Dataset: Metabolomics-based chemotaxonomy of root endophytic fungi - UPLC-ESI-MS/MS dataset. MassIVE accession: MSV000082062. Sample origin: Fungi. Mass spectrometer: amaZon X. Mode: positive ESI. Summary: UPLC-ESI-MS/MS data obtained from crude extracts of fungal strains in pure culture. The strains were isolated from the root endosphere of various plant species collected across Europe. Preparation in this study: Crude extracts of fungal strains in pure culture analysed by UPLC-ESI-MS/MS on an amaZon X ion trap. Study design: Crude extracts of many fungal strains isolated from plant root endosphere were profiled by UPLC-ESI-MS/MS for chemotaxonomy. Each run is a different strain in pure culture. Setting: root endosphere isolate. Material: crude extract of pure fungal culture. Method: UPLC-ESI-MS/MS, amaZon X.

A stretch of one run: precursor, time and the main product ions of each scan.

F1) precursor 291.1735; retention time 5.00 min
123.053 25
151.062 3
167.001 7
169.004 4
178.963 4
181.006 7
189.041 7
193.008 73
194.018 6
194.989 36
199.070 4
205.016 8
213.055 11
215.114 6
217.019 4
227.054 17
229.038 5
231.051 6
245.028 19
247.042 4
255.049 25
256.069 4
273.039 100
274.026 6

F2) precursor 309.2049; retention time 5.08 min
100.119 3
123.090 61
124.055 8
141.087 65
142.102 5
151.037 40
159.088 69
160.107 5
169.014 100
170.043 5
193.023 6
194.949 4
211.000 6
220.994 8
235.033 4
245.059 3
247.106 5
249.044 9
262.989 5
273.065 15
274.096 3
289.092 7
291.021 80
292.111 6

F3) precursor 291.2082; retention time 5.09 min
123.098 16
167.014 14
168.976 3
177.090 7
181.013 7
181.977 4
189.081 10
193.014 57
194.982 41
199.069 5
203.010 11
204.994 9
213.010 10
217.050 10
219.030 3
221.016 6
226.988 13
231.035 23
235.139 4
243.158 3
245.061 22
247.084 4
249.076 3
255.045 31
257.074 7
270.980 4
273.045 100
274.075 13

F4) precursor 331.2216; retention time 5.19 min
190.997 12
232.987 100
233.986 6
287.047 5
289.072 8
313.054 35

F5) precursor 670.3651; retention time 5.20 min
318.044 3
319.011 4
336.008 7
380.001 12
380.991 6
407.982 4
456.946 4
460.046 37
461.018 9
474.948 6
476.042 5
478.056 39
479.005 5
552.055 3
553.063 4
553.989 100
555.017 35
555.964 3
571.960 7
572.977 11
606.050 5
652.063 5
653.034 7

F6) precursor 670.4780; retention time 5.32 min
336.038 5
380.014 12
381.052 4
382.025 3
383.217 4
412.967 3
456.944 4
460.023 42
461.061 12
474.955 6
478.070 40
479.073 9
552.057 4
552.960 7
554.005 100
554.996 43
556.022 4
571.980 7
573.011 12
606.019 6
616.048 3
651.052 4
652.130 8
653.080 3

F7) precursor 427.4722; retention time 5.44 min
166.967 5
194.988 11
273.031 3
291.094 6
313.039 8
314.060 19
409.065 4
411.090 100

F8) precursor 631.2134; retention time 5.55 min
327.041 100
328.028 15
340.099 5
375.117 5
467.049 9
474.979 5
513.023 5
514.249 4
538.009 5
542.016 6
543.829 5
557.065 6
570.127 8
571.018 5
573.028 5
575.960 6
584.106 6
593.999 4
594.167 5
594.359 4
595.141 7
596.015 40
600.084 5
611.683 5
612.102 19
613.171 23
614.061 11
615.026 8

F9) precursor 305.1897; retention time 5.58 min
119.028 7
137.092 7
139.061 6
166.982 15
189.050 7
193.000 19
194.960 7
204.962 11
207.028 23
211.096 6
218.943 43
220.974 7
230.969 6
233.053 6
236.988 7
240.988 13
242.996 13
246.944 54
247.926 6
259.006 30
269.036 72
274.894 11
277.081 32
280.823 9
285.122 53
286.074 8
287.017 100
288.021 9

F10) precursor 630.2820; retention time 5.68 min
461.141 3
461.995 4
501.951 5
515.972 15
517.962 3
527.993 10
528.944 6
533.929 15
534.969 4
535.954 4
541.989 13
542.981 9
549.902 4
550.877 4
567.994 51
569.018 30
569.929 3
585.994 75
587.008 26
593.141 3
594.016 71
595.021 27
596.024 7
611.049 4
612.007 100
612.379 4
613.014 47
614.012 6

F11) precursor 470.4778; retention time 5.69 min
166.993 40
168.003 4
180.055 100
181.069 11
193.001 4
195.009 53
195.974 4
227.014 5
255.084 4
273.082 6
291.083 13
453.091 31
454.097 7

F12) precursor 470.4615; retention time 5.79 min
166.986 23
180.059 100
181.026 15
194.933 20
273.037 6
291.048 11
451.087 7
453.055 14

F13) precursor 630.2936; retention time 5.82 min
320.883 12
330.992 13
335.973 12
341.158 14
396.921 11
403.197 12
435.867 12
489.995 12
512.218 13
513.958 15
514.183 12
540.875 14
544.099 12
555.044 14
566.017 13
575.109 12
584.123 14
586.196 18
587.008 26
593.157 39
593.925 16
595.099 19
597.126 11
603.131 11
611.101 100
612.057 98
613.093 68
614.082 30

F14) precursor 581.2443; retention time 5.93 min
175.190 6
203.066 6
220.121 6
245.049 22
249.022 5
273.035 93
273.952 13
275.022 6
291.074 100
292.035 18
294.809 7
360.991 4
564.263 4

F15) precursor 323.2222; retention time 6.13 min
123.075 40
124.087 5
151.006 3
155.105 57
156.124 5
169.002 100
173.092 11
247.023 6
249.081 7
273.067 16
274.088 4
291.058 29
292.106 6
305.066 24

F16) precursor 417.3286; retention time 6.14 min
178.964 5
207.050 4
231.085 11
249.062 100
250.084 17
291.056 3
399.065 5

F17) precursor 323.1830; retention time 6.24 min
123.056 50
151.012 5
155.088 50
168.991 100
173.085 12
194.998 3
209.074 4
221.008 8
249.053 7
261.061 6
263.040 4
273.027 17
277.104 4
287.073 4
291.061 42
302.986 8
305.087 27

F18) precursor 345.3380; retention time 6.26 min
190.967 11
230.991 4
269.082 5
273.085 5
299.930 3
301.118 8
309.117 3
312.184 3
313.062 100
314.065 17
326.115 5
327.119 14

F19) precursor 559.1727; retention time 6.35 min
249.061 4
355.161 13
356.198 5
371.172 46
372.152 19
373.172 51
374.129 13
389.169 3
391.172 24
392.224 5
521.195 4
523.100 13
524.096 7
539.158 100
540.127 63
541.136 82
542.183 25

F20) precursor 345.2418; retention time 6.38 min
181.136 5
188.957 4
190.931 4
193.112 7
195.096 7
205.142 4
206.918 4
213.038 6
218.884 6
233.022 7
253.173 6
257.037 23
284.990 6
287.257 4
299.161 19
301.042 6
303.078 19
304.030 5
304.203 4
313.001 100
314.028 16
315.152 4
316.834 5
325.147 6
326.135 14
327.147 19
329.204 7
342.197 7

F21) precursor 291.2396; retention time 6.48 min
105.137 4
123.059 43
124.066 3
151.008 10
163.022 4
166.993 19
169.071 16
177.044 5
181.067 8
189.030 7
193.031 58
193.956 5
194.964 51
203.078 6
204.786 3
205.032 16
213.066 20
214.046 6
220.990 14
227.053 16
229.093 6
231.062 18
245.081 12
247.081 3
249.060 9
255.058 12
273.047 100
274.065 13

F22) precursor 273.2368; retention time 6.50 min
105.120 12
178.929 4
193.006 100
193.982 6
199.049 7
202.906 4
205.000 57
206.012 4
211.057 3
212.986 4
227.009 22
228.059 7
229.058 4
231.050 12
245.034 51
246.136 6
254.992 21

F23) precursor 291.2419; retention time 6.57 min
123.104 51
151.007 9
167.030 18
169.072 14
176.980 5
180.946 6
188.993 4
192.994 69
193.980 5
194.997 47
204.994 11
213.041 16
221.008 14
227.111 13
229.079 7
231.042 15
245.009 7
249.001 6
255.054 14
273.052 100
273.995 5

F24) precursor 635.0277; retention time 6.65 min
345.025 4
397.227 4
437.952 44
438.975 15
485.019 4
536.012 100
537.010 29
538.011 6
573.111 4
591.063 14
617.077 14
618.057 10
619.054 4

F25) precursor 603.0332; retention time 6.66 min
311.063 10
312.046 6
313.048 100
314.061 22
507.039 5

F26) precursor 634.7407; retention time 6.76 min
345.001 3
437.959 41
438.940 13
439.944 5
512.992 5
536.010 100
537.004 29
538.019 9
591.087 8
617.116 11
618.136 5

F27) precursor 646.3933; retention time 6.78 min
348.947 56
355.079 38
434.042 52
436.075 33
460.512 24
462.017 23
471.066 100
480.026 38
488.997 52
500.281 30
502.073 36
518.027 22
547.091 29
551.437 41
551.942 30
553.272 23
585.111 25
586.117 24
600.028 26
602.144 34
603.267 68
627.020 30
628.024 68
629.097 68
630.060 28
634.029 36
635.077 28
644.164 42

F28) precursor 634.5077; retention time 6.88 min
364.078 4
437.970 47
438.940 12
521.091 3
536.004 100
536.959 30
538.014 9
591.070 5
598.045 3
616.077 4
617.056 8
618.053 4

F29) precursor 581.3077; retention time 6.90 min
249.085 6
273.069 4
353.020 8
371.140 8
389.096 6
423.123 23
424.155 8
441.116 17
442.147 5
465.119 9
466.094 3
467.055 8
483.102 10
484.109 3
493.117 8
494.166 3
511.105 22
512.106 6
519.137 4
521.158 3
537.160 5
539.117 4
545.144 6
563.115 100
564.088 29

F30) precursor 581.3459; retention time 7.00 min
249.064 4
273.029 4
353.069 6
371.148 8
389.076 4
413.117 5
423.114 19
424.156 5
441.125 10
465.085 12
466.076 5
467.072 27
468.047 8
483.085 33
484.083 7
493.079 5
511.114 16
512.096 5
521.135 3
545.206 5
546.112 4
561.127 5
562.150 5
563.125 100
564.133 30
